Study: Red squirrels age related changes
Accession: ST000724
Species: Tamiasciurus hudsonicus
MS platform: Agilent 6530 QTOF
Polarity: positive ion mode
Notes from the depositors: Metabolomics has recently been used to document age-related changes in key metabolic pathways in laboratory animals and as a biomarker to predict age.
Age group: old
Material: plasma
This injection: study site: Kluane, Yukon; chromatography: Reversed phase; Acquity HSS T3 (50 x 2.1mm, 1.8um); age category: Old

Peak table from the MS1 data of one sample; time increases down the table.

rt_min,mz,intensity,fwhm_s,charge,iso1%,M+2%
1.00,120.066,2.7e3,19,-,-,-
1.02,169.040,7.5e3,6,-,-,-
1.02,233.010,6.5e3,3,-,-,-
1.02,119.018,1.2e4,6,1,8,-
1.02,95.012,9.5e3,6,-,-,-
1.02,164.093,6.2e3,6,-,-,-
1.02,65.007,4.7e3,6,-,-,-
1.02,73.029,4.0e3,6,-,-,-
1.02,282.122,2.8e3,4,-,-,-
1.03,157.047,6.0e3,9,-,-,-
1.03,124.042,3.4e3,6,-,-,-
1.04,236.999,4.6e3,6,-,-,-
1.04,58.067,4.3e3,5,-,-,-
1.05,116.107,1.0e4,6,1,14,-
1.05,132.079,6.7e3,16,-,-,-
1.05,143.065,2.8e3,11,-,-,-
1.05,145.038,2.8e3,10,-,-,-
1.08,114.064,2.8e3,33,-,-,-
1.10,125.023,1.2e4,5,-,-,-
1.10,156.072,4.5e3,14,-,-,-
1.10,273.086,4.2e3,4,-,-,-
1.10,197.990,3.4e3,5,-,-,-
1.10,194.581,3.1e3,10,-,-,-
1.12,202.593,1.2e4,9,-,-,-
1.12,122.032,2.7e3,5,-,-,-
1.12,194.080,1.2e4,10,-,-,-
1.13,202.110,4.9e3,11,-,-,-
1.14,143.034,4.6e3,16,-,-,-
1.15,140.049,4.9e3,6,-,-,-
1.15,86.062,2.9e3,10,-,-,-
1.16,203.056,1.1e4,10,-,-,-
1.17,101.027,4.9e3,5,-,-,-
1.17,131.059,3.1e3,4,-,-,-
1.18,427.111,3.6e3,11,1,22,-
1.19,225.091,4.7e3,8,-,-,-
1.22,84.046,6.6e3,6,-,-,-
1.22,152.035,1.4e4,6,-,-,-
1.24,107.072,3.9e3,10,-,-,-
1.25,290.136,8.4e3,6,-,-,-
1.25,233.110,2.7e3,9,-,-,-
1.27,114.056,3.0e3,4,-,-,-
1.27,173.138,2.6e3,6,-,-,-
1.27,72.080,4.1e3,11,-,-,-
1.28,162.109,4.5e3,11,-,-,-
1.28,172.979,3.2e3,14,-,-,-
1.29,88.040,1.6e4,14,1,5,-
1.29,132.074,5.7e3,4,-,-,-
1.29,167.077,5.3e3,4,-,-,-
1.29,145.095,4.7e3,6,-,-,-
1.30,204.130,9.3e3,5,-,-,-
1.31,125.020,9.2e3,6,-,-,-
1.31,197.985,4.2e3,4,-,-,-
1.32,229.153,1.3e4,15,-,-,-
1.33,123.043,9.2e3,7,1,13,-
1.33,147.072,8.0e3,9,-,-,-
1.33,140.067,4.0e3,18,-,-,-
1.34,147.041,7.6e3,5,-,-,-
1.34,119.048,5.4e3,6,-,-,-
1.34,101.022,3.7e3,6,-,-,-
1.35,307.044,1.1e4,8,-,-,-
1.35,450.161,7.4e3,6,1,26,7
1.37,270.089,8.5e3,10,-,-,-
1.37,575.126,4.8e3,22,1,26,18
1.37,188.126,3.5e3,17,-,-,-
1.37,182.981,3.2e3,6,-,-,-
1.37,233.009,3.1e3,4,-,-,-
1.38,267.057,9.1e3,6,1,13,-
1.39,113.033,1.7e4,5,-,-,-
1.39,245.076,7.8e3,5,1,16,-
1.39,221.091,2.9e3,11,-,-,-
1.42,276.099,1.6e4,11,1,13,-
1.42,298.084,4.8e3,7,-,-,-
1.44,127.037,7.6e3,10,-,-,-
1.46,204.131,3.0e3,3,-,-,-
1.47,69.070,7.2e3,11,-,-,-
1.48,147.076,5.5e3,10,-,-,-
1.49,408.149,2.7e3,14,-,-,-
1.51,241.154,3.4e3,18,-,-,-
1.52,176.074,3.4e3,6,-,-,-
1.54,307.045,1.3e4,11,-,-,-
1.59,340.197,9.7e3,5,1,19,-
1.63,278.125,6.8e3,6,1,20,-
1.63,144.102,6.1e3,14,-,-,-
1.69,194.117,3.0e3,29,1,24,-
1.71,292.075,3.3e3,3,-,-,-
1.72,175.049,1.6e4,13,-,-,-
1.72,150.053,2.9e3,6,-,-,-
1.72,130.071,5.7e3,6,-,-,-
1.72,147.077,2.7e3,17,-,-,-
1.73,105.529,3.8e3,6,-,-,-
1.73,203.070,3.5e3,3,-,-,-
1.73,141.065,3.4e3,6,-,-,-
1.76,296.198,8.4e3,6,1,21,-
1.77,173.071,3.8e3,7,-,-,-
1.79,186.112,7.9e3,11,1,13,-
1.81,178.109,3.8e3,3,-,-,-
1.82,231.085,1.2e4,8,-,-,-
1.82,221.092,8.5e3,10,1,19,31
1.82,203.079,5.3e3,8,-,-,-
1.84,293.244,7.0e3,10,-,-,-
1.84,227.054,3.9e3,5,-,-,-
1.85,443.130,5.0e3,6,1,34,-
1.85,186.107,3.0e3,3,-,-,-
1.86,294.153,3.6e3,8,1,22,-
1.87,152.057,1.0e4,6,-,-,-
1.87,292.074,4.1e3,14,-,-,-
1.91,211.088,3.4e3,11,-,-,-
1.95,147.073,3.2e3,11,-,-,-
1.97,166.049,3.2e3,6,-,-,-
2.00,203.054,4.0e3,15,-,-,-
2.01,202.050,3.3e3,6,-,-,-
2.02,61.040,3.7e3,16,-,-,-
2.03,262.165,1.7e4,6,1,12,-
2.03,202.053,3.2e3,10,-,-,-
2.03,168.066,2.7e3,7,-,-,-
2.04,195.066,3.4e3,6,-,-,-
2.05,230.138,4.8e3,4,-,-,-
2.07,230.136,4.5e3,6,-,-,-
2.08,174.112,9.9e3,9,-,-,-
2.08,158.003,4.4e3,47,-,-,-
2.08,97.969,2.8e3,47,-,-,-
2.09,166.048,2.9e3,15,-,-,-
2.12,227.053,7.0e3,5,-,-,-
2.12,141.054,2.9e3,5,-,-,-
2.13,139.037,4.4e3,9,-,-,-
2.14,147.069,4.1e3,5,-,-,-
2.22,144.065,1.2e4,7,-,-,-
2.22,142.965,2.8e3,39,-,-,-
2.23,136.075,9.0e3,9,-,-,-
2.23,94.065,8.8e3,9,1,11,-
2.23,231.074,5.9e3,8,1,20,-
2.23,163.086,5.6e3,10,-,-,-
2.25,158.154,1.2e4,9,1,12,-
2.25,289.090,5.0e3,14,-,-,-
2.28,194.117,2.8e3,18,1,17,-
2.28,110.009,2.7e3,43,-,-,-
2.28,141.053,2.7e3,6,-,-,-
2.29,172.977,7.1e3,48,-,-,-
2.29,101.060,4.8e3,9,-,-,-
2.31,153.065,3.7e3,4,-,-,-
2.33,367.150,4.2e3,7,1,27,-
2.33,151.096,7.5e3,11,-,-,-
2.33,174.085,3.7e3,5,-,-,-
2.37,203.055,2.9e3,17,-,-,-
2.37,188.082,2.7e3,14,-,-,-
2.38,247.129,6.4e3,8,-,-,-
2.40,223.106,3.8e3,6,-,-,-
2.42,182.985,4.4e3,47,1,14,-
2.43,125.986,1.4e4,44,-,-,-
2.43,279.101,6.4e3,5,1,13,-
2.44,126.974,3.0e3,45,-,-,-
2.45,245.149,4.4e3,14,-,-,-
2.49,182.950,3.9e3,8,-,-,-
2.50,121.018,9.1e3,4,-,-,-
2.50,132.068,6.2e3,8,-,-,-
2.50,374.095,5.4e3,9,1,21,-
2.50,223.072,4.5e3,3,-,-,-
2.50,118.053,4.3e3,8,-,-,-
2.50,157.969,2.9e3,8,-,-,-
2.52,210.015,3.0e3,4,-,-,-
2.54,247.093,8.1e3,6,1,16,-
2.54,207.077,4.0e3,6,-,-,-
2.55,150.029,3.0e3,7,-,-,-
2.57,131.016,1.8e4,8,1,12,-
2.57,100.081,8.7e3,8,-,-,-
2.57,331.131,3.5e3,5,1,31,-
2.58,103.023,7.2e3,8,-,-,-
2.58,148.045,3.0e3,7,-,-,-
2.58,534.170,2.7e3,5,-,-,-
2.58,107.017,2.9e3,8,-,-,-
2.58,210.018,2.8e3,6,-,-,-
2.59,298.080,4.3e3,5,-,-,-
2.61,239.048,6.2e3,9,-,-,-
2.61,141.019,2.9e3,3,-,-,-
2.62,84.930,4.8e3,9,-,-,-
2.69,226.106,2.8e3,3,-,-,-
2.72,151.061,2.8e3,3,-,-,-
2.73,132.101,6.3e3,37,-,-,-
2.74,202.143,7.8e3,6,-,-,-
2.78,173.127,2.7e3,8,-,-,-
2.78,230.095,3.8e3,11,-,-,-
2.83,127.049,2.9e3,12,-,-,-
2.84,366.125,5.7e3,7,-,-,-
2.85,260.094,1.3e4,10,1,15,-
2.85,238.110,9.3e3,10,1,16,8
2.88,311.124,4.2e3,5,1,23,-
2.89,225.043,7.3e3,5,-,-,-
2.89,207.032,4.2e3,4,-,-,-
2.89,242.070,3.5e3,7,-,-,-
2.90,135.012,3.5e3,6,-,-,-
2.91,118.086,5.5e3,56,-,-,-
2.91,132.000,2.7e3,15,-,-,-
2.92,199.103,3.3e3,11,-,-,-
2.96,203.072,3.3e3,7,-,-,-
2.97,221.093,2.9e3,13,-,-,-
2.99,207.088,5.2e3,9,-,-,-
2.99,141.054,3.5e3,7,-,-,-
3.02,185.078,4.7e3,9,-,-,-
3.02,158.003,4.4e3,25,-,-,-
3.03,222.088,3.0e3,4,-,-,-
